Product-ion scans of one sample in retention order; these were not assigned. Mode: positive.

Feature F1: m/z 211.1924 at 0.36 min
# above 50% of base peak
88.1116
# 20-50%
211.1907
# 5-20%
194.0817; 193.1248; 193.0810; 169.0995; 149.0589
# below 5%
193.1146; 169.0728; 165.0849; 151.1025; 151.0746; 105.0321; 102.1263; 91.0543; 77.0391; 67.0582

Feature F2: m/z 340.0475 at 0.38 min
# above 50% of base peak
242.0792
# 5-20%
264.7589; 183.0054; 114.8934
# below 5%
323.1303; 304.1160; 266.7666; 266.7517; 207.9870; 192.0135; 176.0351; 116.8928; 112.8953

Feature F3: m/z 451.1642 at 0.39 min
# above 50% of base peak
294.8719; 292.8736; 270.8285; 114.8927; 112.8955
# 20-50%
136.9396
# 5-20%
395.1017; 377.0963; 368.8581; 368.8026; 352.8796; 352.8311; 286.9700; 286.9438; 286.8027; 278.8936; 268.8341; 218.9443; 138.9391
# below 5%
449.3694; 433.1496; 387.1992; 353.1005; 331.1372; 318.7112; 316.9177; 310.8549; 300.9452; 276.9108; 276.8916; 254.8528; 234.9149; 210.8642; 204.9711; 201.9299

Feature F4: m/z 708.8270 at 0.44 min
# above 50% of base peak
708.8275; 610.8506; 512.8736; 332.8936; 316.9190
# 20-50%
528.8447; 414.8971; 234.9161
# 5-20%
430.8719; 218.9420; 136.9394
# below 5%
626.8296

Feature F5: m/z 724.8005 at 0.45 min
# above 50% of base peak
724.7993; 626.8253; 528.8450; 332.8930; 234.9159
# 20-50%
430.8687
# 5-20%
136.9392

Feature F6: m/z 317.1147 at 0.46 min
# above 50% of base peak
317.1140; 218.9430; 136.9404
# 20-50%
234.9170

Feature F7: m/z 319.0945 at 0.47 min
# above 50% of base peak
138.9378; 136.9395
# 20-50%
274.9082; 236.9148; 234.9172; 220.9407; 220.9013; 218.9422
# 5-20%
221.0318; 122.9234; 94.9297
# below 5%
220.9957; 176.9332; 176.8758; 160.9029

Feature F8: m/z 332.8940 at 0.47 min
# above 50% of base peak
234.9171; 136.9402
# 20-50%
332.8933

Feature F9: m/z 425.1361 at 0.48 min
# above 50% of base peak
425.1355
# 5-20%
423.7880

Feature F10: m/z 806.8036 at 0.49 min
# above 50% of base peak
806.8071; 746.9575
# 20-50%
747.1182; 746.8876; 708.7341; 604.7676; 580.9159; 512.8948; 425.1425; 425.1202; 316.9187; 234.9183
# 5-20%
747.0352; 747.0121; 746.9870; 745.0480; 642.9348; 527.0604; 513.0978; 462.9494; 427.1534; 236.9232; 114.8937
# below 5%
178.8681

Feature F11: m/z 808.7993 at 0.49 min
# above 50% of base peak
425.1340
# 20-50%
748.8726; 628.6002; 626.5848; 426.1374; 423.2128; 176.8768
# 5-20%
748.8185; 748.7355; 648.9269; 581.0060; 425.1560; 422.2363; 422.1261; 356.8824; 236.9051; 234.9211

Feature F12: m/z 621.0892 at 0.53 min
# above 50% of base peak
425.1351
# 5-20%
621.0914; 234.9195
# below 5%
453.1669; 136.9391

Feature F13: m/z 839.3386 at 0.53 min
# above 50% of base peak
453.1663; 425.1351
# 5-20%
839.3376

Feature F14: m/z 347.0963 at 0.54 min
# above 50% of base peak
347.1003; 287.0779; 120.9658
# below 5%
330.1985; 330.0051; 287.1288; 98.9832

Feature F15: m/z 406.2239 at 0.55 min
# above 50% of base peak
389.1874
# 5-20%
269.1286; 268.1251; 122.0691; 121.0659; 106.0744; 105.0709
# below 5%
388.1863; 371.1766; 267.1222; 147.0662; 129.0544; 123.0710; 107.0769; 93.0714

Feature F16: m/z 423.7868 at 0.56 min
# above 50% of base peak
363.0618
# 20-50%
407.3471
# 5-20%
273.2396; 239.1549

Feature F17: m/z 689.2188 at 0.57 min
# above 50% of base peak
425.1359
# 20-50%
453.1714
# 5-20%
455.1765; 437.1960; 411.1656; 410.1648; 409.1669
# below 5%
627.0613; 454.1848; 439.1908; 432.2466; 426.1245; 416.2185; 415.2089; 303.1352; 275.1249; 274.1469

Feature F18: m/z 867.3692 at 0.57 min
# above 50% of base peak
453.1668
# 5-20%
867.3701; 454.3947
# below 5%
454.8832; 454.7248; 454.0571; 451.7285

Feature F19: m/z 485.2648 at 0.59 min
# above 50% of base peak
485.2664
# 20-50%
71.0621
# 5-20%
425.1309
# below 5%
468.3446; 450.3471; 450.3286; 427.1463; 427.1284; 425.1498; 417.2119; 409.1559; 365.0847; 305.0696; 284.1870; 284.1678; 283.1731; 263.0695; 245.0532; 239.1554; 219.0333; 185.0096; 124.9897; 119.0864; 101.0610; 99.0931; 90.0623; 71.0827; 69.0474

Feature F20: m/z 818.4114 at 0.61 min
# above 50% of base peak
432.2378; 415.2112
# 20-50%
818.4100; 387.1801
# 5-20%
404.2065; 281.1383; 119.0860
# below 5%
267.1209; 135.0804

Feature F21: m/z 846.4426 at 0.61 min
# above 50% of base peak
432.2372; 415.2107
# 20-50%
846.4404
# 5-20%
281.1387; 135.0806; 119.0858
# below 5%
413.8927; 397.2010; 295.1183

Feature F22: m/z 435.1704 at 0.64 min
# above 50% of base peak
435.1689; 418.2202
# 20-50%
229.0025; 120.0892; 119.0857
# 5-20%
417.2182; 379.1057; 283.1435; 183.0413; 165.0305; 136.0835; 135.0804; 121.0929; 117.0099
# below 5%
284.1458; 282.1392; 159.0202; 147.0202; 137.0855; 107.0869

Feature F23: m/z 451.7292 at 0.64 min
# above 50% of base peak
435.1748; 435.1552
# 20-50%
229.0004; 183.0427
# 5-20%
434.1990; 165.0318; 135.0153
# below 5%
379.1113; 379.0948

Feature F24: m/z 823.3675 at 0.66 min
# above 50% of base peak
437.1930
# 20-50%
823.3702
# 5-20%
409.1577
# below 5%
453.1681

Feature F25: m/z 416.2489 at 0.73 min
# above 50% of base peak
120.0890; 119.0857
# 5-20%
282.1415; 136.0838; 135.0805
# below 5%
398.2043; 296.1218; 281.1382; 134.0682; 133.0647; 117.0699; 107.0860; 91.0552

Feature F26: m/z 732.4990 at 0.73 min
# above 50% of base peak
318.3004
# 20-50%
454.1677; 453.1680
# below 5%
438.1967

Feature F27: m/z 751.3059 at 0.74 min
# above 50% of base peak
437.1940
# 20-50%
751.3062
# 5-20%
453.1714; 337.1050

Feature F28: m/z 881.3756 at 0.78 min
# above 50% of base peak
467.1832
# 20-50%
881.3834; 453.1672

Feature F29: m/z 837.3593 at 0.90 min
# above 50% of base peak
453.1667; 423.1570
# 5-20%
495.2152; 437.1956
# below 5%
439.2016; 438.1930; 422.2117; 421.2129

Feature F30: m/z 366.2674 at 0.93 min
# above 50% of base peak
88.1133
# 20-50%
366.2647
# 5-20%
279.0938
# below 5%
88.0796

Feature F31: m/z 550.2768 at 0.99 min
# above 50% of base peak
550.2791
# 20-50%
505.2231
# 5-20%
385.1635; 265.1119
# below 5%
533.3129; 533.2722; 533.2462; 494.2098; 494.1871; 494.1661; 489.9839; 487.1964; 477.1874; 477.1427; 453.3771; 451.3808; 449.1541; 449.1327; 407.1758; 399.1838; 399.1677; 399.1361; 361.2671; 279.1552; 272.2565; 272.2445; 247.0998; 245.0861; 230.2452; 221.0862; 215.1022; 129.0515; 119.0857; 119.0505; 105.0733

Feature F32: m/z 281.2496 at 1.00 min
# above 50% of base peak
151.0282; 150.0261; 149.0230
# 20-50%
133.0639
# 5-20%
263.2351; 207.0920; 206.0875; 135.0784
# below 5%
253.2548; 245.2250; 205.0872; 205.0779; 203.1759; 198.0889; 189.1642; 185.1358; 163.1489; 149.1321; 147.1227; 147.0658; 144.9285; 141.1288; 135.1207; 123.1174; 123.0314; 122.0331; 109.0975; 107.0875; 99.0785; 97.1014; 83.0860; 81.0706; 71.0853; 67.0574; 57.0727; 55.0571

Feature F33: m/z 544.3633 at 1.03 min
# above 50% of base peak
544.3616
# 5-20%
88.1127
# below 5%
474.1470; 457.2902; 439.2518; 415.2104; 232.2557; 231.2480; 230.2478; 102.1301

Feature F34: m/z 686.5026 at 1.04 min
# above 50% of base peak
686.4995; 230.2473
# 5-20%
408.1927
# below 5%
669.3120; 457.2903; 407.1915; 407.1753; 391.2893

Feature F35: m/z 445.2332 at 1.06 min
# above 50% of base peak
445.2321
# 5-20%
428.2125; 59.0634
# below 5%
428.2609; 427.3428; 410.3604; 400.2323; 400.2126; 396.1991; 386.2290; 385.2532; 383.1921; 324.9875; 133.0672; 119.0873; 103.1280

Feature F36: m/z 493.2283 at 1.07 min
# above 50% of base peak
335.1216
# 20-50%
451.1774; 435.1732; 393.0822; 59.0629
# 5-20%
476.2377; 451.2028; 449.1758; 449.1481; 437.2054; 433.2245; 433.1482; 432.8882; 431.8303; 420.2316; 395.1238; 395.0888; 372.9723; 369.1868; 331.1407; 215.1249
# below 5%
476.3167; 476.2960; 393.0729; 387.2546; 387.1990; 377.0900; 374.9579; 331.1283; 301.1488; 229.1031; 215.1468; 165.0353; 88.1157

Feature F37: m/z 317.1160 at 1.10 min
# above 50% of base peak
317.1132
# 20-50%
300.2619; 282.2504
# 5-20%
281.2460; 264.2443; 246.2293
# below 5%
299.2798; 299.2604; 263.2324; 256.9687; 254.2525; 245.2251; 236.2444; 226.1843; 222.2377; 204.1776; 179.1395; 169.1068; 155.1448; 142.1311; 141.1261; 124.1240; 95.0851; 83.0876; 81.0729; 71.0865; 69.0712; 57.0725

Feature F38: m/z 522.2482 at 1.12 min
# above 50% of base peak
505.2208
# 5-20%
449.1499; 385.1586; 265.1058; 119.0465; 105.0687
# below 5%
503.6128; 449.2152; 393.0852; 337.2733; 184.0793; 129.0523; 119.0887; 111.0434

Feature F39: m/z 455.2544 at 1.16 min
# above 50% of base peak
455.2507
# 20-50%
59.0623
# below 5%
453.7165; 395.1470; 314.2411; 119.0955; 119.0840

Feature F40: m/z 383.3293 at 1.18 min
# above 50% of base peak
383.3317
# 20-50%
301.1409
# 5-20%
249.1149; 231.1023; 133.0642
# below 5%
366.3799; 365.2933; 322.9819; 307.2046; 233.1199; 225.0653; 213.1579; 201.0941; 187.1109; 159.1182; 157.1017; 131.0823; 119.0833; 107.0847; 59.0620

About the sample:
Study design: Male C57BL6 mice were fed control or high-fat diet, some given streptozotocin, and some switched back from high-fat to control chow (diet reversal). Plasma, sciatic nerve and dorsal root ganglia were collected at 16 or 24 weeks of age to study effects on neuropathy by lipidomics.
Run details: run type: pooled QC
Study: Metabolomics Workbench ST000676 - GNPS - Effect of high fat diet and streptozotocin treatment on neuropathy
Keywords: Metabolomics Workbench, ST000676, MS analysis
